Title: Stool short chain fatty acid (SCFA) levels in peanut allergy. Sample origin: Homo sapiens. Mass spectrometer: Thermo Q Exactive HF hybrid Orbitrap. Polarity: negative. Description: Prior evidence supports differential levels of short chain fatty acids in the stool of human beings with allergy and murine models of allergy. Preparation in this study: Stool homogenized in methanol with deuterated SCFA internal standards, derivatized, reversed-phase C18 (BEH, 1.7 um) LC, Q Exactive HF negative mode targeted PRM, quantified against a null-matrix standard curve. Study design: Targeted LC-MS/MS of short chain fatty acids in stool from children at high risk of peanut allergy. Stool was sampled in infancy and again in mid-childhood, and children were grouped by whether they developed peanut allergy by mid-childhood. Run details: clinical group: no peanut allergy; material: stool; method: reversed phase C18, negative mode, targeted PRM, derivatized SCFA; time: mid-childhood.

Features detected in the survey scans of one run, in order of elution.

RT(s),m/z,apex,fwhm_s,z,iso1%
241,277.0119,1.8e4,4,-,-
241,154.0502,1.7e4,6,-,-
241,154.0138,1.7e4,1,-,-
241,163.0394,1.6e4,4,-,-
241,173.1177,1.4e4,1,-,-
241,206.0569,1.0e4,2,-,-
241,179.0345,9.7e3,2,-,-
241,169.0864,6.8e3,1,-,-
241,203.1034,1.4e4,5,-,-
241,151.0505,1.0e4,3,-,-
241,168.0660,7.6e3,1,-,-
242,472.8340,2.5e4,3,-,-
242,224.0676,2.0e4,6,-,-
242,209.0665,1.9e4,5,-,-
242,161.0448,1.6e4,8,-,-
242,177.0399,1.5e4,3,-,-
242,191.1073,1.0e4,4,-,-
242,188.9488,2.3e4,4,-,-
242,408.8239,2.2e4,3,-,-
242,335.8623,1.9e4,3,-,-
242,189.0877,1.7e4,7,-,-
243,262.8588,2.5e4,2,-,-
243,388.8422,2.5e4,3,-,-
243,288.8592,2.5e4,2,-,-
243,258.8569,2.3e4,4,-,-
243,161.9129,2.3e4,5,-,-
243,280.8252,2.1e4,2,-,-
243,349.8676,2.1e4,3,-,-
243,325.8443,2.0e4,4,-,-
243,176.8836,2.0e4,6,-,-
243,348.8124,1.9e4,3,-,-
243,407.7817,1.8e4,2,-,-
243,474.8345,1.8e4,3,-,-
243,223.8479,1.8e4,4,-,-
243,157.8622,1.7e4,12,-,-
243,218.9632,1.6e4,9,-,-
243,312.8597,1.6e4,4,-,-
243,320.8913,1.6e4,5,-,-
243,408.8419,1.4e4,2,-,-
244,201.9058,2.4e4,5,-,-
244,381.7873,2.4e4,3,-,-
244,286.8414,2.3e4,4,-,-
244,210.9162,2.2e4,6,-,-
244,236.8874,2.1e4,4,-,-
244,204.9366,2.1e4,9,-,-
244,190.8812,2.0e4,4,-,-
244,314.8744,1.9e4,4,-,-
244,319.8098,1.8e4,5,-,-
244,182.9210,1.8e4,4,-,-
244,208.8246,1.8e4,5,-,-
244,446.7666,1.7e4,4,-,-
244,179.8917,1.7e4,5,-,-
244,373.8485,1.6e4,3,-,-
244,200.8897,1.5e4,6,-,-
244,279.8613,1.3e4,3,-,-
244,263.8896,1.3e4,15,-,-
244,219.9499,1.2e4,4,-,-
244,201.9420,9.9e3,7,-,-
244,264.9096,2.6e4,8,-,-
244,150.9336,2.5e4,6,-,-
244,195.9242,2.5e4,6,-,-
244,233.8818,2.3e4,5,-,-
244,281.9144,2.1e4,10,-,-
244,388.8009,2.1e4,8,-,-
244,223.9022,1.9e4,10,-,-
244,312.8651,1.9e4,5,-,-
244,207.8778,1.9e4,7,-,-
244,353.8563,1.5e4,3,-,-
244,165.8937,1.5e4,5,-,-
244,453.8216,1.4e4,5,-,-
244,171.9463,1.3e4,3,-,-
244,354.8291,1.3e4,2,-,-
244,214.9186,1.3e4,4,-,-
244,327.8437,1.1e4,2,-,-
245,235.8619,2.4e4,4,-,-
245,390.8750,2.3e4,6,-,-
245,410.8431,1.9e4,6,-,-
245,301.8240,1.9e4,6,-,-
245,325.8681,1.6e4,7,-,-
245,447.8272,1.6e4,5,-,-
245,451.8086,1.6e4,8,-,-
245,383.8575,1.5e4,11,-,-
245,437.8309,1.5e4,9,-,-
245,344.8518,1.3e4,5,-,-
245,382.8388,1.2e4,14,-,-
245,354.8583,1.2e4,15,-,-
245,463.7686,1.1e4,5,-,-
245,465.8245,9.8e3,7,-,-
245,287.9061,2.4e4,46,-,-
245,418.8463,2.2e4,16,-,-
245,211.9142,1.9e4,8,-,-
245,337.8894,1.9e4,19,-,-
245,244.9004,1.8e4,8,-,-
245,358.8106,1.7e4,10,-,-
245,150.9820,1.3e4,20,-,-
245,221.9468,1.3e4,5,-,-
245,261.9144,1.2e4,5,-,-
245,159.8593,1.1e4,11,-,-
245,314.8509,2.5e4,12,-,-
245,423.8502,2.5e4,6,-,-
